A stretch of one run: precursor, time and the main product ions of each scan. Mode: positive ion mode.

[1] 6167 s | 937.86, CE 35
686.55 237
685.62 118
670.20 91
669.31 85
450.17 97
436.10 176
435.01 183
434.07 95
432.99 104
432.09 542
431.09 390
419.08 181
418.10 875
417.04 999

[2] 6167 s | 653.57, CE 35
637.41 117
636.54 179
401.27 241
389.29 161
384.28 291
383.26 999
370.30 135
369.22 223
355.26 266
341.08 122
228.99 102
219.04 128
215.11 180
200.99 274

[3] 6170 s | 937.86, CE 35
919.72 48
686.65 92
685.49 123
669.08 52
471.07 59
458.06 55
449.11 70
435.36 65
434.68 135
433.21 41
432.08 74
431.01 455
418.13 139
417.13 999

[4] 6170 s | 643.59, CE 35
625.48 864
611.20 635
605.25 129
599.39 522
585.50 473
583.28 486
569.50 214
555.31 239
523.31 143
497.55 186
379.16 159
336.33 730
335.34 999
333.93 157

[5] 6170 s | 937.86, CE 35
686.47 120
670.20 234
450.07 108
449.14 112
436.22 137
435.22 200
434.27 132
433.18 252
432.10 576
430.99 321
429.80 116
419.22 402
418.14 999
417.12 965

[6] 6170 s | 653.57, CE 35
637.17 192
636.46 162
635.69 182
622.29 219
595.21 144
581.20 169
401.16 285
389.30 218
384.39 248
383.28 999
369.31 148
355.20 309
215.14 153
201.01 197

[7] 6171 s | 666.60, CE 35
650.56 539
649.85 467
643.93 352
636.43 180
625.90 220
619.10 255
609.59 220
608.29 203
601.39 352
374.44 170
354.98 999
317.25 171
311.31 200
267.04 183

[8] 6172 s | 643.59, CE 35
643.67 306
625.72 667
625.07 412
611.20 351
599.42 720
585.55 800
584.73 212
583.34 436
567.42 257
371.99 210
370.87 193
336.45 468
335.41 999
308.50 306

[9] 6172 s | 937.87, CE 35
921.61 91
919.87 79
686.52 119
685.39 153
669.27 99
448.68 81
435.03 213
433.23 99
432.10 117
431.15 501
428.98 118
418.17 297
417.11 999
355.08 73

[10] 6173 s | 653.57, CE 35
637.32 221
636.50 243
622.39 364
605.21 154
595.42 242
581.35 358
401.18 335
389.21 194
384.29 360
383.23 999
369.13 149
355.18 497
215.05 248
200.95 341

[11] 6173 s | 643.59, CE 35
627.18 290
626.42 999
616.32 295
613.28 203
608.63 125
602.29 153
600.44 278
585.95 158
579.13 159
576.97 120
572.42 211
336.42 299
335.48 307
327.39 129

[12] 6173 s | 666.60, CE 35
651.03 152
650.17 999
637.16 427
636.17 187
619.32 212
608.29 160
605.44 120
601.21 308
598.42 113
576.87 115
433.43 117
374.16 209
355.10 890
267.07 119

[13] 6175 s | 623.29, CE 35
606.31 30
605.32 614
595.36 133
594.58 30
593.29 56
591.28 297
573.30 31
564.30 44
563.31 999
535.29 38
531.27 24
489.41 21

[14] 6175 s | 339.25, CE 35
322.36 21
321.22 999
303.29 133
223.17 35

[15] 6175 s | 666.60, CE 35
651.40 245
650.62 348
649.92 441
641.54 161
637.36 590
636.04 136
626.37 168
625.66 140
619.19 253
609.35 265
601.23 343
596.39 152
355.06 999
354.37 173

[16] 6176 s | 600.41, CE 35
582.51 999
581.46 519
568.02 210
554.54 188
551.27 422
540.31 280
508.37 266
365.33 208
346.14 140
294.20 140
225.06 143
223.19 199
221.21 265
174.95 174

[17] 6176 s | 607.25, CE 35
589.36 51
588.63 26
580.30 43
579.30 618
575.35 42
548.35 76
547.30 999
529.28 23
519.28 100
487.29 26

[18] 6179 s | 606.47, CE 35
589.29 51
588.32 31
579.28 637
575.40 49
574.30 24
561.27 33
547.31 999
546.67 103
533.41 23
529.33 31
519.28 120
487.30 32

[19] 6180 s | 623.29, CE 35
606.43 48
605.32 600
595.35 111
594.29 21
593.36 40
592.26 22
591.27 347
573.33 42
564.26 98
563.28 999
545.23 20
535.26 37
531.41 21

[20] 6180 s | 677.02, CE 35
659.60 144
658.42 999
645.38 276
642.40 154
641.50 919
640.34 250
627.14 301
623.44 166
619.25 164
609.37 315
591.35 250
588.92 178
335.19 163
305.19 150

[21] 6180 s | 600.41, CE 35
583.27 201
582.31 999
568.34 141
564.64 252
556.76 219
551.22 121
515.38 120
487.50 113
376.36 160
354.42 110
352.38 117
270.36 189
220.92 184
205.73 154

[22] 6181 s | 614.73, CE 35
597.40 707
596.29 999
586.36 411
583.29 249
565.15 902
551.38 236
547.22 532
526.34 182
447.27 177
415.11 183
336.33 193
308.34 262
307.32 512
193.00 209

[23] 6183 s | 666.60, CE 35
651.47 91
649.30 999
635.55 227
625.48 105
621.33 118
618.42 186
617.48 184
608.35 130
607.14 183
593.28 114
590.47 92
581.34 122
519.39 117
417.20 111

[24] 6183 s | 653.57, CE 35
636.30 291
635.61 229
634.96 341
621.29 302
603.26 221
581.32 172
406.83 140
401.16 256
389.27 168
383.27 999
369.21 312
355.32 163
215.09 148
200.93 248

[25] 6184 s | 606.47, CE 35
589.41 25
588.71 21
579.40 579
575.27 62
547.30 999
519.34 106

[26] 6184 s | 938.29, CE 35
919.55 44
870.55 33
865.54 24
863.78 108
665.86 24
642.74 418
625.48 999
446.97 27
431.01 100
429.44 92
428.81 48
417.29 113
373.25 39
281.05 26

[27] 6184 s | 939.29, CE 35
881.53 61
864.76 173
848.81 57
644.92 62
644.01 243
643.23 190
626.44 999
625.47 352
432.17 85
430.74 62
429.22 60
418.19 54
373.36 125
341.04 59

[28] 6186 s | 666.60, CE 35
649.36 188
648.49 999
647.77 257
635.45 525
634.49 490
631.65 141
621.35 208
620.31 405
617.52 856
607.35 900
603.40 186
599.42 432
590.21 172
589.29 282

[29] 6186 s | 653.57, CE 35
635.59 843
634.69 165
621.34 119
603.37 281
593.16 149
401.15 340
389.11 190
383.27 999
369.18 209
355.21 126
228.89 132
215.00 180
201.05 193
190.96 135

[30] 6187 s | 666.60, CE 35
649.51 999
636.37 236
625.47 126
623.51 138
621.41 132
618.32 287
608.58 221
607.37 309
591.33 134
589.91 114
578.46 126
551.32 110
519.38 192
389.36 125

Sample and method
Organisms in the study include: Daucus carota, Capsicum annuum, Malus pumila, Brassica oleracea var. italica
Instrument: LTQ-FT (Thermo Fisher Scientific)
This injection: organism: Brassica oleracea var. italica; tissue: stalk and floret; isolate: KDRI2022_SE62_KP002
Data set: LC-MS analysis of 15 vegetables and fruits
